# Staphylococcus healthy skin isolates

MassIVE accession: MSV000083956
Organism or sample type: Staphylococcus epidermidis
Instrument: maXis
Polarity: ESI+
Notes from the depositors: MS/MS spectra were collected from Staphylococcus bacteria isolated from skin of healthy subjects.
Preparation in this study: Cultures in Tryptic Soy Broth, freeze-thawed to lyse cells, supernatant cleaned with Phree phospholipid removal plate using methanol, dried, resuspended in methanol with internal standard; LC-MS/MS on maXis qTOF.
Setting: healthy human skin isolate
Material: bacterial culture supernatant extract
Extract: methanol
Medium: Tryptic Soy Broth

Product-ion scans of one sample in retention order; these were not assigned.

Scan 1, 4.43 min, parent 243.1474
m/z: 185.103, 185.135, 187.085, 213.109, 214.107, 225.117, 226.101, 243.147
Intensity: 5, 6, 2, 3, 14, 3, 3, 100

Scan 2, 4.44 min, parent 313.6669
m/z: 95.083, 112.083, 116.069, 130.048, 131.051, 163.058, 173.118, 183.151, 188.046, 200.156, 211.141, 231.113, 271.266, 273.081, 273.132, 274.140, 275.128, 291.107, 293.081, 295.215, 298.240, 301.126, 309.067
Intensity: 26, 12, 100, 15, 17, 7, 12, 38, 14, 20, 11, 13, 15, 21, 62, 36, 9, 11, 19, 11, 20, 36, 18

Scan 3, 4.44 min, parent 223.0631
m/z: 165.017, 191.105, 205.091
Intensity: 100, 20, 64

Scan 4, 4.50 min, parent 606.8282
m/z: 160.113, 199.105, 215.139, 227.105, 229.119, 229.158, 230.110, 247.136, 259.171, 260.177, 287.169, 342.182, 343.182, 344.179, 344.993, 345.178, 353.228, 355.145, 384.238, 427.273, 456.221, 456.255, 472.274, 555.340, 565.334, 583.313, 597.825, 604.277
Intensity: 24, 16, 10, 19, 23, 11, 13, 10, 23, 16, 24, 14, 23, 100, 12, 25, 10, 12, 11, 14, 9, 15, 9, 16, 11, 26, 10, 15

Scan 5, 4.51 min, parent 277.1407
m/z: 97.984, 166.842, 166.993, 167.018, 185.068, 191.083, 195.051, 197.002, 213.050, 213.999, 219.109, 229.172, 234.905, 237.091, 262.125, 263.110
Intensity: 94, 19, 59, 71, 79, 65, 94, 87, 54, 72, 91, 100, 51, 66, 38, 28

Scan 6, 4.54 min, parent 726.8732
m/z: 86.094, 120.082, 130.049, 147.074, 157.095, 191.088, 201.115, 226.123, 228.141, 243.136, 246.143, 247.152, 258.184, 261.161, 263.106, 283.132, 303.162, 307.109, 308.115, 342.199, 360.162, 376.181, 420.189, 431.261, 545.302, 546.303, 567.263, 658.383
Intensity: 10, 8, 8, 100, 6, 5, 10, 7, 6, 7, 12, 5, 5, 6, 7, 5, 7, 12, 5, 7, 6, 9, 21, 8, 12, 6, 9, 5

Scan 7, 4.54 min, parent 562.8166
m/z: 171.138, 199.152, 217.095, 217.118, 229.063, 229.143, 230.155, 238.113, 245.118, 259.081, 266.082, 300.197, 301.116, 309.151, 328.107, 342.181, 344.184, 345.185, 348.182, 351.097, 361.189, 366.194, 423.132, 427.284, 428.286, 451.256, 487.247, 536.259
Intensity: 22, 30, 26, 22, 21, 37, 28, 23, 24, 21, 21, 25, 20, 20, 28, 28, 100, 31, 28, 23, 20, 22, 20, 22, 28, 23, 34, 21

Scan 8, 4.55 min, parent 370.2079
m/z: 132.103, 160.045, 178.038, 178.059, 183.149, 188.043, 206.051, 211.144, 216.126, 229.075, 229.153, 230.156, 231.156, 240.148, 273.131, 274.135, 301.126, 302.137, 324.170, 327.114, 361.136, 368.279
Intensity: 4, 11, 5, 7, 23, 8, 20, 13, 6, 6, 98, 13, 5, 6, 100, 24, 73, 4, 6, 5, 5, 5

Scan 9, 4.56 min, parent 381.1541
m/z: 105.031, 112.075, 147.089, 166.096, 167.086, 171.117, 177.105, 178.060, 188.043, 209.038, 229.139, 231.120, 245.138, 267.125, 273.133, 323.112, 335.041, 337.211, 347.101, 348.199, 351.105, 358.112, 361.224, 363.222, 365.156, 379.185, 379.243, 381.156
Intensity: 21, 28, 9, 27, 23, 19, 21, 20, 16, 16, 25, 32, 27, 29, 42, 21, 18, 27, 31, 23, 17, 18, 17, 14, 16, 21, 21, 100

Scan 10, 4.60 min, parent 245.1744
m/z: 157.844, 163.142, 173.125, 174.140, 196.071, 198.132, 223.100, 227.152, 245.173
Intensity: 33, 28, 16, 15, 8, 30, 22, 11, 100

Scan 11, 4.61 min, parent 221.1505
m/z: 220.423, 221.040, 221.147, 221.428
Intensity: 3, 11, 100, 2

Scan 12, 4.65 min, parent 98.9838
m/z: 98.985, 99.057
Intensity: 100, 21

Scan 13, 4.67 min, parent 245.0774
m/z: 118.087, 120.080, 138.082, 215.085, 241.304, 241.838, 245.079
Intensity: 11, 3, 4, 1, 1, 3, 100

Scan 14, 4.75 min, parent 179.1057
m/z: 151.078, 172.950, 179.106
Intensity: 23, 3, 100

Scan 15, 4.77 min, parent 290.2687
m/z: 110.073, 232.052, 237.190, 241.990, 242.250, 243.253, 245.100, 251.153, 269.986, 290.268
Intensity: 12, 9, 4, 14, 49, 19, 6, 36, 10, 100

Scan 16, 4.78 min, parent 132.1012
m/z: 86.097, 132.103
Intensity: 26, 100

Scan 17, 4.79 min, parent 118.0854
m/z: 91.049, 118.083
Intensity: 10, 100

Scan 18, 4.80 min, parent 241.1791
m/z: 95.089, 107.061, 145.098, 151.068, 184.060, 187.131, 205.161, 216.921, 223.104, 223.173
Intensity: 100, 68, 68, 71, 83, 74, 54, 50, 49, 75

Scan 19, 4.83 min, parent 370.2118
m/z: 86.080, 100.044, 132.097, 176.028, 183.143, 188.055, 206.058, 211.146, 213.060, 217.070, 229.125, 229.152, 230.159, 247.166, 253.017, 257.209, 270.186, 273.093, 273.140, 274.113, 274.144, 279.209, 301.127, 310.177, 327.922, 328.178, 348.100, 363.175
Intensity: 20, 19, 22, 18, 18, 21, 18, 13, 9, 15, 21, 100, 20, 27, 17, 8, 18, 9, 29, 17, 18, 10, 31, 4, 22, 13, 15, 15

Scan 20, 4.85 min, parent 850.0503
m/z: 175.995, 177.040, 194.127, 234.107, 250.909, 259.002, 269.135, 289.075, 309.165, 318.882, 341.239, 356.146, 385.210, 411.941, 420.189, 429.968, 451.952, 453.932, 454.203, 512.244, 514.161, 530.240, 557.131, 621.091, 648.348, 808.003, 809.015, 850.047
Intensity: 15, 17, 21, 23, 19, 14, 21, 20, 18, 16, 19, 16, 22, 15, 16, 20, 18, 15, 26, 15, 20, 15, 17, 17, 15, 100, 16, 27

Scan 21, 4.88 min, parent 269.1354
m/z: 97.102, 142.946, 179.051, 211.135, 212.149, 228.098, 229.945, 251.185, 269.135
Intensity: 10, 13, 9, 9, 6, 7, 8, 6, 100

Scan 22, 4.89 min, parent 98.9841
m/z: 98.983
Intensity: 100

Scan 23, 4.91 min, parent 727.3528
m/z: 164.928, 183.098, 197.168, 211.143, 233.073, 237.098, 244.873, 249.077, 254.146, 261.074, 279.085, 289.068, 307.080, 326.202, 327.223, 340.250, 344.162, 374.161, 375.165, 377.222, 384.144, 402.110, 402.153, 403.126, 507.156, 612.295, 613.310, 725.073
Intensity: 11, 13, 13, 25, 20, 13, 11, 11, 15, 43, 54, 13, 25, 100, 19, 13, 12, 78, 15, 15, 12, 13, 57, 15, 13, 45, 15, 13

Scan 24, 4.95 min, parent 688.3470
m/z: 183.148, 184.149, 211.114, 211.145, 212.150, 250.061, 251.062, 268.071, 269.073, 326.206, 327.212, 335.146, 336.153, 363.098, 363.146, 364.151, 365.138, 460.192, 461.205, 545.290, 573.281, 574.291, 575.237, 688.348
Intensity: 63, 8, 5, 60, 5, 25, 4, 33, 14, 100, 28, 73, 8, 6, 46, 14, 5, 20, 7, 7, 40, 16, 4, 18

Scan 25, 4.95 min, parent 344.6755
m/z: 86.099, 105.035, 115.983, 116.068, 116.118, 166.126, 174.997, 179.105, 183.144, 211.134, 211.984, 219.098, 229.070, 234.145, 250.062, 251.200, 264.111, 267.087, 268.068, 270.071, 280.070, 298.250, 303.128, 307.085, 329.088, 335.099, 335.152, 336.150
Intensity: 7, 12, 5, 65, 4, 7, 4, 5, 8, 5, 5, 7, 7, 6, 6, 4, 5, 10, 40, 6, 6, 5, 6, 8, 5, 6, 100, 18

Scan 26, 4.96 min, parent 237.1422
m/z: 80.947, 95.086, 106.027, 125.014, 130.048, 154.943, 220.057, 237.146
Intensity: 12, 10, 16, 19, 15, 10, 4, 100

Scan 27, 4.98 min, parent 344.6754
m/z: 86.092, 116.069, 168.086, 183.148, 186.102, 187.132, 191.146, 211.149, 212.140, 219.113, 223.097, 228.112, 229.117, 234.019, 234.126, 242.163, 250.061, 266.003, 267.091, 268.070, 329.326, 335.082, 335.151, 337.151, 342.000, 342.060, 342.207
Intensity: 13, 96, 19, 15, 16, 17, 19, 15, 12, 13, 19, 11, 16, 14, 11, 12, 9, 16, 13, 40, 5, 10, 100, 15, 11, 14, 18

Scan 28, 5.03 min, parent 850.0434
m/z: 189.052, 211.147, 242.182, 245.123, 245.938, 256.809, 257.936, 277.914, 299.252, 314.089, 315.932, 350.986, 389.184, 396.229, 406.058, 407.263, 417.158, 436.001, 459.209, 471.963, 498.945, 596.783, 598.835, 622.230, 637.861, 641.250, 676.436, 808.007
Intensity: 11, 15, 13, 11, 11, 11, 12, 15, 14, 19, 15, 15, 17, 12, 16, 14, 12, 18, 12, 11, 12, 11, 16, 13, 14, 14, 13, 100

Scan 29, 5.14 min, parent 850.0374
m/z: 185.078, 225.929, 240.897, 248.150, 308.933, 309.968, 319.901, 319.941, 384.223, 401.225, 404.943, 424.195, 440.988, 527.112, 543.930, 552.186, 655.956, 656.958, 672.165, 675.998, 678.988, 690.358, 770.285, 807.954, 808.009, 808.983, 838.830, 848.256
Intensity: 21, 20, 18, 19, 17, 20, 22, 17, 19, 16, 20, 17, 18, 21, 19, 16, 23, 17, 18, 16, 16, 28, 16, 39, 100, 21, 16, 17

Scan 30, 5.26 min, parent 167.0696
m/z: 95.047, 96.055, 97.076, 119.055, 120.083, 120.998, 162.006
Intensity: 100, 42, 36, 41, 56, 9, 87
